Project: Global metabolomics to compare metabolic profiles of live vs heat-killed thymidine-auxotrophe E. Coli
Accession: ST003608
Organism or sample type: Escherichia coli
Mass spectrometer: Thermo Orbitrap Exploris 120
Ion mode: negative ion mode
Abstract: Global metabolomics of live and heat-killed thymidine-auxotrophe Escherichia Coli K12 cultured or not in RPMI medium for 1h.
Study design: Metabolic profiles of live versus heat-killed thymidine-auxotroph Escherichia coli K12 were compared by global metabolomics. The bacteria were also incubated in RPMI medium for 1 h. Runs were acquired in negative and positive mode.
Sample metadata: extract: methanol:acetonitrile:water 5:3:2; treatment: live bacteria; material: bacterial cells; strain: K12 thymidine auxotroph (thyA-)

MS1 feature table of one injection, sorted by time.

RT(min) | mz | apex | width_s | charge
3.70 | 233.924 | 7.5e4 | 1 | -
3.71 | 118.927 | 6.6e5 | 4 | -
3.71 | 756.554 | 3.3e5 | 3 | 1
3.71 | 248.080 | 2.9e5 | 2 | -
3.71 | 128.010 | 2.8e5 | 3 | -
3.71 | 834.579 | 2.6e5 | 4 | -
3.71 | 751.641 | 2.3e5 | 4 | 1
3.71 | 200.986 | 2.2e5 | 2 | -
3.71 | 755.654 | 1.8e5 | 3 | -
3.71 | 99.926 | 1.6e5 | 6 | -
3.71 | 101.024 | 1.6e5 | 39 | -
3.71 | 173.046 | 1.4e5 | 5 | -
3.71 | 749.634 | 1.3e5 | 4 | -
3.71 | 140.986 | 1.2e5 | 5 | -
3.71 | 597.447 | 1.1e5 | 10 | -
3.71 | 928.577 | 1.0e5 | 3 | -
3.71 | 256.059 | 8.5e4 | 2 | -
3.71 | 593.373 | 6.8e5 | 7 | 1
3.71 | 739.632 | 5.3e5 | 3 | -
3.71 | 232.925 | 4.9e5 | 2 | -
3.71 | 375.070 | 4.8e5 | 2 | -
3.71 | 88.004 | 4.0e5 | 2 | -
3.71 | 278.050 | 3.8e5 | 19 | -
3.71 | 555.356 | 3.5e5 | 2 | 2
3.71 | 132.954 | 3.5e5 | 2 | -
3.71 | 75.009 | 3.2e5 | 2 | -
3.71 | 723.619 | 3.0e5 | 3 | -
3.71 | 288.073 | 3.0e5 | 2 | -
3.71 | 110.899 | 2.6e5 | 2 | -
3.71 | 172.958 | 2.5e5 | 2 | -
3.71 | 299.044 | 2.5e5 | 3 | -
3.71 | 468.136 | 2.3e5 | 1 | -
3.71 | 292.892 | 2.2e5 | 1 | -
3.71 | 118.970 | 2.1e5 | 4 | -
3.71 | 774.464 | 2.0e5 | 3 | -
3.71 | 728.524 | 1.9e5 | 3 | -
3.71 | 721.612 | 1.9e5 | 3 | -
3.71 | 468.289 | 1.8e5 | 3 | -
3.71 | 329.288 | 1.7e5 | 3 | -
3.71 | 467.232 | 1.6e5 | 1 | -
